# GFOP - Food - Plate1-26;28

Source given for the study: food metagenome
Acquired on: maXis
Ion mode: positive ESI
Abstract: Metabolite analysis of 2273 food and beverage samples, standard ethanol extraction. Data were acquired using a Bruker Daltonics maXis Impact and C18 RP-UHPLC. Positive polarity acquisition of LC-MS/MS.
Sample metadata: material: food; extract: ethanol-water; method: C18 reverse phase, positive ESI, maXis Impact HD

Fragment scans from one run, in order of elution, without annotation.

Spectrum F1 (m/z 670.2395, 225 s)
strong (>30%): 629.2585 587.1821 543.1909 493.1840 425.1962 203.0546
medium (5-30%): 630.2637 622.0284 588.1817 569.1699 545.1703 544.1947 525.1810 511.1949 471.2033 449.1962 427.2119 426.1982 409.2004 397.2023 375.1827 367.1898 345.1103 219.0204 205.0882 177.0080 161.0612 158.9991

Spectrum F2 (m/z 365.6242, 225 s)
strong (>30%): 177.0079 158.9979 98.9773
medium (5-30%): 207.1168 190.9891 187.1144 185.0970 183.0807 172.9755 161.0987 161.0610 159.1169 159.0840 157.1025 147.0822 145.0635 134.9983 134.0718 133.0671 116.9876 110.9774 105.0707 95.0519 95.0149
weak (<5%): 213.0955 197.0986 173.0986 143.0845

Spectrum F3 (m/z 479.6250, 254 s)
strong (>30%): 435.1987 393.1923 347.0477 177.0557 145.0290
medium (5-30%): 473.0728 436.2031 394.1952 375.1843 365.0585 329.0290 231.1406 146.0293 127.0415

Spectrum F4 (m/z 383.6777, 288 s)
strong (>30%): 383.6774 374.6722
medium (5-30%): 375.1728 369.6784 369.1743 368.6732 360.6763 326.1634 313.1360 304.1317 107.0503
weak (<5%): 375.6697 370.1823 361.1706 355.1769 354.6734 347.1711 341.1656 340.1573 327.1481 318.1304 312.1442 306.1466 298.1338 288.1452 279.1418 239.1181 136.0768

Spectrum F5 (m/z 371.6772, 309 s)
strong (>30%): 371.6769 362.6724 349.6640 340.6602 327.6528 285.1431
medium (5-30%): 363.1767 353.6647 350.6678 350.1626 341.1600 335.6664 328.1507 327.1598 326.6664 314.1556 307.1570 305.1423 299.1425 291.1473 278.1324 262.1285 257.1103 253.1257 240.1197 230.1181 221.1137 211.0928

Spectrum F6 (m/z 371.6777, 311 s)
strong (>30%): 371.6776 362.6714 350.1643 349.6634 340.6597 328.1530 327.6517 326.6621 285.1428
medium (5-30%): 341.1626 335.6662 327.1610 318.1506 299.1425 279.1254 276.1328 270.1140 262.1266 257.1134 234.1191 230.1194 221.1155 212.1061 211.0925 205.0897 201.1097 181.0655 120.0830

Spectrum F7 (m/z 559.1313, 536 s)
strong (>30%): 559.1328
medium (5-30%): 203.0525

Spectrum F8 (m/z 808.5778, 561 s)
strong (>30%): 184.0742
medium (5-30%): 808.5851 750.5068 749.5089 625.5191 603.5306 146.9822
weak (<5%): 751.5163 626.5167 604.5406

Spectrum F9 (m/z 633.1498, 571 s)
strong (>30%): 633.1509
medium (5-30%): 357.0705 223.0650
weak (<5%): 358.0741 356.0727 355.0736 298.0846

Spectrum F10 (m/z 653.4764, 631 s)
strong (>30%): 653.4745
medium (5-30%): 429.3369 373.2338 317.2107 317.1783
weak (<5%): 337.2827 319.2222 318.2107

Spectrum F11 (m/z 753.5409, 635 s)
strong (>30%): 753.5373 627.5321 605.5474 148.9989
medium (5-30%): 751.5206 631.5649 629.5338 628.5422 626.5222 625.5159 606.5508 603.5311 584.4995 583.4883 582.4836 469.2642 284.8165 109.1044 81.0730
weak (<5%): 653.5448 607.5654 265.2589 167.0092

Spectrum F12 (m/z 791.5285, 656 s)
strong (>30%): 791.5275
medium (5-30%): 535.2901 511.2863
weak (<5%): 789.5479 657.5118 616.4934 615.4905 606.5563 605.5487 603.5289 536.2828 512.2949 507.2951 265.2568 190.9017 184.0756

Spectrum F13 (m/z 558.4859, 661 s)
strong (>30%): 558.4856
medium (5-30%): 280.2650 262.2538
weak (<5%): 263.2563 250.2538 107.9676

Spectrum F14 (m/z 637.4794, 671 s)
strong (>30%): 637.4806
medium (5-30%): 339.2909

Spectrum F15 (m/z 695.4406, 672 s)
strong (>30%): 638.4835 637.4804
medium (5-30%): 639.4895 80.9500

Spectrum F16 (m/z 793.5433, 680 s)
strong (>30%): 793.5446
medium (5-30%): 625.4794 537.2986 511.2841
weak (<5%): 791.5587 626.4825 618.5244 617.5157 538.3046 512.2887 339.2928

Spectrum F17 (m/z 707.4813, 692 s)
strong (>30%): 640.4979 639.4962
medium (5-30%): 641.4996

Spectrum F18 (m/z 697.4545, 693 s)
strong (>30%): 640.4943 639.4922
medium (5-30%): 641.5070 637.4302 82.9493 80.9500

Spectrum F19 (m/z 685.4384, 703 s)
strong (>30%): 685.4356
weak (<5%): 627.5032

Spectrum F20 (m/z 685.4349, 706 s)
strong (>30%): 685.4344

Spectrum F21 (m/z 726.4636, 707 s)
strong (>30%): 686.4378 685.4351
medium (5-30%): 687.4402

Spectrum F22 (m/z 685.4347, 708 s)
strong (>30%): 685.4342
weak (<5%): 627.4959

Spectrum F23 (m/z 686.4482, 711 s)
strong (>30%): 686.4496
medium (5-30%): 671.4543
weak (<5%): 683.4354 670.7808 158.9691

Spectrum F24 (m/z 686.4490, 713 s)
strong (>30%): 686.4469
medium (5-30%): 671.4501 671.1153 616.4922 615.4932 459.3205 115.9665

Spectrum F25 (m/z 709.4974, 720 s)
strong (>30%): 642.5142 641.5111
medium (5-30%): 705.7966 643.5211

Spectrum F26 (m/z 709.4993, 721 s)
strong (>30%): 642.5162 641.5100
medium (5-30%): 706.4731 706.1298 705.7996 643.5146
weak (<5%): 90.9783

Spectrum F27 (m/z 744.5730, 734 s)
strong (>30%): 677.5870 676.5845
medium (5-30%): 678.5907

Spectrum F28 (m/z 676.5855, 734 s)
strong (>30%): 676.5832

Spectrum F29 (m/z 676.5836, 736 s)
strong (>30%): 676.5836

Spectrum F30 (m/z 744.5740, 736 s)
strong (>30%): 677.5873 676.5839
medium (5-30%): 678.5904

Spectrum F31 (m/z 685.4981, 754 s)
strong (>30%): 618.5175 617.5125
medium (5-30%): 619.5184 90.9783
weak (<5%): 683.4332

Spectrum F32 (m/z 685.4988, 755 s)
strong (>30%): 618.5145 617.5111
medium (5-30%): 619.5208 90.9809

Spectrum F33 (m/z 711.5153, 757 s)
strong (>30%): 644.5312 643.5266
medium (5-30%): 645.5411 90.9819

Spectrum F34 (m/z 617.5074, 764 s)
strong (>30%): 617.5140
medium (5-30%): 615.5735 540.0067 477.9890

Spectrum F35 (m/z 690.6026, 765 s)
strong (>30%): 690.6013
weak (<5%): 619.5146

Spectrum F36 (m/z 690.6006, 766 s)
strong (>30%): 690.6006
weak (<5%): 619.5066

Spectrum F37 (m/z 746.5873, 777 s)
strong (>30%): 679.6042 678.5989
medium (5-30%): 709.3831 680.6136 148.9987

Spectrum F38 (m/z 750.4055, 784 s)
strong (>30%): 711.3798 710.3824 709.3799
medium (5-30%): 747.4900 712.3817 148.9994

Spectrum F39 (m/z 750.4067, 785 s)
strong (>30%): 711.3804 710.3841 709.3796
medium (5-30%): 747.4903 712.3822 149.0001
